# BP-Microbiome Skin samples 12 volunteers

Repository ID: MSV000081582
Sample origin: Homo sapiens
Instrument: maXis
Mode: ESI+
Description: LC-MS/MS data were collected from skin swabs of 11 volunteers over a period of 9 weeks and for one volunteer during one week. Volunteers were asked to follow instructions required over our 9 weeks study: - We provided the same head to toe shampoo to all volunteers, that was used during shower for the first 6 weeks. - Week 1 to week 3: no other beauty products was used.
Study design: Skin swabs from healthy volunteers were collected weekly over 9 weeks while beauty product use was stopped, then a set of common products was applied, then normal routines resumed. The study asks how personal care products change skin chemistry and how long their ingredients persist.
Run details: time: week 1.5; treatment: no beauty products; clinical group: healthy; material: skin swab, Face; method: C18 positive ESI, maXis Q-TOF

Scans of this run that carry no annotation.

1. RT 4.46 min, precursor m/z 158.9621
141.088 <666> 95.084 <888> 90.977 <999>

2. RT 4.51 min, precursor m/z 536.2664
536.259 <590> 534.282 <746> 534.249 <710> 533.292 <626> 511.857 <529> 507.243 <602> 485.362 <566> 466.291 <674> 433.342 <517> 420.212 <626> 418.222 <493> 409.040 <505> 408.984 <674> 349.190 <722> 341.241 <650> 310.141 <566> 309.158 <999> 307.186 <674> 292.169 <566> 285.164 <602> 273.983 <818> 261.165 <493> 243.142 <783> 235.140 <951> 234.020 <481> 232.174 <481> 228.127 <541> 223.051 <517> 221.146 <686> 217.053 <710> 211.133 <541> 210.112 <614> 209.111 <650> 173.094 <842> 163.108 <529> 163.077 <831>

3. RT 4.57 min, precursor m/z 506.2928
503.305 <257> 487.256 <263> 487.036 <251> 472.281 <403> 471.263 <520> 470.270 <368> 469.318 <251> 455.275 <327> 454.235 <275> 453.246 <695> 421.158 <298> 410.876 <251> 391.253 <275> 335.209 <333> 287.189 <257> 267.197 <327> 245.148 <497> 237.083 <292> 228.157 <321> 228.133 <263> 227.128 <999> 210.043 <321> 209.113 <298> 205.119 <345> 192.113 <263> 191.108 <415> 191.034 <257> 173.102 <263> 167.082 <275> 165.117 <409> 163.110 <298> 125.096 <315> 124.082 <444> 123.050 <275> 122.830 <421> 117.097 <403>

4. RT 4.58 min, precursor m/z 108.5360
87.014 <999> 81.068 <916>

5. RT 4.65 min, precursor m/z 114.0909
114.092 <999> 114.064 <275>

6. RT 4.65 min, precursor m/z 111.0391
111.038 <860> 109.036 <846> 104.042 <264> 102.034 <888> 100.029 <278> 99.013 <930> 97.031 <999> 87.003 <985>

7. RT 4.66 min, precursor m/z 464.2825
462.315 <286> 462.247 <325> 438.064 <325> 432.200 <299> 430.258 <528> 429.244 <999> 417.125 <331> 411.226 <401> 383.206 <477> 309.183 <299> 305.141 <331> 271.121 <395> 269.137 <439> 259.155 <452> 257.137 <331> 252.230 <325> 250.123 <420> 249.110 <452> 242.139 <299> 242.108 <350> 241.139 <318> 239.150 <280> 227.989 <286> 227.131 <535> 217.149 <331> 215.176 <344> 203.125 <312> 189.107 <331> 174.940 <363> 144.108 <356> 140.067 <382> 133.061 <344> 127.078 <337> 125.092 <375> 95.088 <738> 89.057 <382>

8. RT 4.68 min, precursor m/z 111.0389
102.032 <551> 99.008 <448> 97.026 <579> 88.023 <999> 79.018 <765>

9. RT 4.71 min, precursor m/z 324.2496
324.247 <999> 322.141 <307> 315.835 <169> 306.198 <353> 286.926 <284> 280.347 <192> 277.085 <407> 265.248 <407> 261.094 <254> 219.205 <538> 219.096 <484> 206.092 <415> 195.150 <161> 193.114 <323> 147.951 <415> 120.986 <230> 117.090 <515>

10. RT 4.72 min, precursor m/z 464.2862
449.240 <370> 430.252 <661> 429.296 <370> 429.250 <999> 428.822 <401> 423.180 <378> 394.915 <456> 391.273 <425> 341.096 <448> 309.165 <464> 283.147 <496> 277.210 <346> 267.148 <346> 259.149 <464> 249.112 <393> 245.140 <936> 243.157 <409> 241.138 <370> 237.075 <480> 231.046 <362> 229.140 <354> 227.129 <936> 213.108 <354> 193.045 <354> 190.115 <370> 150.058 <370> 149.062 <920> 149.025 <425> 143.102 <393> 141.119 <417> 139.109 <385> 133.084 <574> 125.094 <338> 121.104 <480> 89.060 <724> 83.048 <440>

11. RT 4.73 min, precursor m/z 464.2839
462.252 <719> 461.816 <639> 429.263 <879> 412.215 <666> 400.092 <626> 385.697 <679> 375.979 <599> 365.279 <653> 350.198 <653> 343.290 <599> 333.199 <666> 288.950 <573> 280.098 <613> 270.866 <799> 267.168 <786> 261.142 <573> 260.154 <706> 259.154 <666> 241.144 <786> 239.080 <679> 238.085 <626> 237.080 <839> 219.096 <679> 214.146 <573> 209.136 <613> 200.947 <826> 187.112 <799> 184.103 <626> 171.102 <653> 167.031 <773> 165.028 <613> 149.060 <666> 149.017 <866> 121.027 <653> 105.036 <613> 89.059 <999>

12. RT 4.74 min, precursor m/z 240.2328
240.229 <999> 237.074 <125> 226.233 <63> 199.998 <62> 195.117 <76> 193.123 <77> 183.165 <80> 163.072 <68> 161.118 <90> 161.068 <79> 94.917 <82> 89.057 <65>
